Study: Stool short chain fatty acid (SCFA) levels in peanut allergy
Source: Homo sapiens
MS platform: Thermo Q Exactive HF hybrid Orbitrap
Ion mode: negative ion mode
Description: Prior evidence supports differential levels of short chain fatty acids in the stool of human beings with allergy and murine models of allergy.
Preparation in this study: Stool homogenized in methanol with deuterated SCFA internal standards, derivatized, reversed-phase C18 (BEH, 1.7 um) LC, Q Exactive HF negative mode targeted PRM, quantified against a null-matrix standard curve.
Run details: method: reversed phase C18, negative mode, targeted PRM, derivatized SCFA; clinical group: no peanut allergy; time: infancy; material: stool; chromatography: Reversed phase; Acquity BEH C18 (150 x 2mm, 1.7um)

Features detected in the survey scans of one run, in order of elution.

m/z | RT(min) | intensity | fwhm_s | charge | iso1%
222.962 | 4.43 | 7.8e3 | 9 | - | -
169.011 | 4.43 | 7.2e3 | 17 | - | -
355.894 | 4.43 | 6.7e3 | 7 | - | -
355.856 | 4.44 | 1.2e4 | 36 | - | -
321.904 | 4.44 | 1.0e4 | 44 | - | -
213.887 | 4.44 | 8.5e3 | 9 | - | -
344.867 | 4.44 | 8.4e3 | 5 | - | -
166.013 | 4.44 | 7.9e3 | 3 | - | -
168.836 | 4.44 | 7.5e3 | 4 | - | -
259.916 | 4.44 | 6.9e3 | 3 | - | -
237.908 | 4.44 | 6.6e3 | 2 | - | -
236.759 | 4.44 | 6.5e3 | 2 | - | -
286.901 | 4.44 | 6.3e3 | 4 | - | -
280.941 | 4.44 | 6.3e3 | 2 | - | -
404.847 | 4.44 | 5.9e3 | 3 | - | -
320.904 | 4.44 | 1.7e4 | 76 | - | -
327.907 | 4.44 | 9.4e3 | 7 | - | -
295.882 | 4.44 | 9.0e3 | 63 | - | -
210.929 | 4.44 | 6.8e3 | 2 | - | -
340.855 | 4.44 | 6.2e3 | 3 | - | -
309.895 | 4.44 | 5.7e3 | 2 | - | -
489.872 | 4.44 | 5.5e3 | 2 | - | -
154.923 | 4.44 | 5.5e3 | 3 | - | -
199.899 | 4.45 | 2.1e4 | 1 | - | -
310.105 | 4.45 | 1.2e4 | 4 | - | -
180.912 | 4.45 | 8.2e3 | 7 | - | -
184.896 | 4.45 | 5.9e3 | 3 | - | -
166.926 | 4.45 | 2.7e4 | 2 | - | -
369.922 | 4.45 | 1.1e4 | 44 | - | -
373.906 | 4.45 | 1.1e4 | 81 | - | -
180.813 | 4.45 | 9.2e3 | 4 | - | -
208.073 | 4.45 | 8.6e3 | 12 | - | -
350.148 | 4.45 | 8.3e3 | 3 | - | -
164.035 | 4.45 | 7.2e3 | 25 | - | -
289.891 | 4.45 | 7.0e3 | 4 | - | -
237.898 | 4.46 | 1.1e4 | 25 | - | -
228.994 | 4.46 | 9.1e3 | 42 | - | -
155.034 | 4.46 | 8.4e3 | 10 | - | -
254.942 | 4.46 | 6.0e3 | 4 | - | -
195.907 | 4.46 | 5.7e3 | 4 | - | -
